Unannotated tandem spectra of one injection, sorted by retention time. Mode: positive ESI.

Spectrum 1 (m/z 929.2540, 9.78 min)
<pre>
• 507.404 — 100
• 547.435 — 99
• 313.273 — 80
• 548.440 — 37
• 508.406 — 35
• 587.468 — 26
• 749.517 — 23
• 314.276 — 17
• 467.371 — 16
• 229.146 — 16
• 691.477 — 13
• 750.513 — 13
• 269.175 — 12
• 588.470 — 11
• 651.445 — 10
• 413.214 — 10
• 605.476 — 9
• 453.249 — 9
• 549.444 — 9
• 589.469 — 8
• 243.124 — 8
• 573.488 — 8
</pre>

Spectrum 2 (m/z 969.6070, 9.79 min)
<pre>
• 969.575 — 100
• 969.673 — 3
• 968.562 — 2
• 969.477 — 1
</pre>

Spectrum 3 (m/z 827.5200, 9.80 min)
<pre>
• 184.074 — 100
• 796.549 — 10
• 519.295 — 8
</pre>

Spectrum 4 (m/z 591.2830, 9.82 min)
<pre>
• 533.253 — 100
</pre>

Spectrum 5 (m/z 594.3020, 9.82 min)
<pre>
• 533.255 — 100
• 534.255 — 51
</pre>

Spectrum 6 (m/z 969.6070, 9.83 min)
<pre>
• 593.279 — 100
• 613.486 — 26
• 594.266 — 24
• 967.562 — 20
• 594.294 — 17
• 335.259 — 12
• 611.463 — 10
</pre>

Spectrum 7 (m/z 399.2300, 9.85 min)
<pre>
• 156.139 — 100
• 199.073 — 42
• 243.072 — 40
• 283.260 — 35
• 299.159 — 31
• 357.145 — 30
• 57.070 — 27
• 311.298 — 21
• 300.144 — 20
• 100.078 — 20
</pre>

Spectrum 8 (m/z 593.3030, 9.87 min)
<pre>
• 533.254 — 100
</pre>

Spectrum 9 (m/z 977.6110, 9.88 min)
<pre>
• 975.566 — 100
• 593.275 — 26
• 594.281 — 25
</pre>

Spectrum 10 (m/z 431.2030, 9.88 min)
<pre>
• 243.074 — 100
• 244.080 — 79
• 367.240 — 62
• 156.139 — 59
• 311.292 — 35
• 294.199 — 33
• 85.101 — 27
• 145.103 — 25
• 149.025 — 23
</pre>

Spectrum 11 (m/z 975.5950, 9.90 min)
<pre>
• 617.415 — 100
• 339.117 — 86
• 807.445 — 60
• 618.417 — 57
• 697.181 — 49
</pre>

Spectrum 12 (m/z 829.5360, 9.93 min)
<pre>
• 811.496 — 100
• 662.400 — 97
• 184.074 — 67
• 812.499 — 59
• 578.306 — 56
• 702.430 — 54
• 703.418 — 42
• 663.403 — 37
• 743.434 — 34
• 691.404 — 23
• 579.309 — 22
• 661.392 — 21
• 813.504 — 21
• 744.436 — 16
• 519.290 — 16
• 704.409 — 13
• 783.463 — 10
• 385.184 — 10
• 664.406 — 9
• 701.419 — 9
• 679.404 — 9
• 692.407 — 8
</pre>

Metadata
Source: Camellia sinensis
Study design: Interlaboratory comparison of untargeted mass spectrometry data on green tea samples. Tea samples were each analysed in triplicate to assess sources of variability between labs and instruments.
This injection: material: green tea
Study: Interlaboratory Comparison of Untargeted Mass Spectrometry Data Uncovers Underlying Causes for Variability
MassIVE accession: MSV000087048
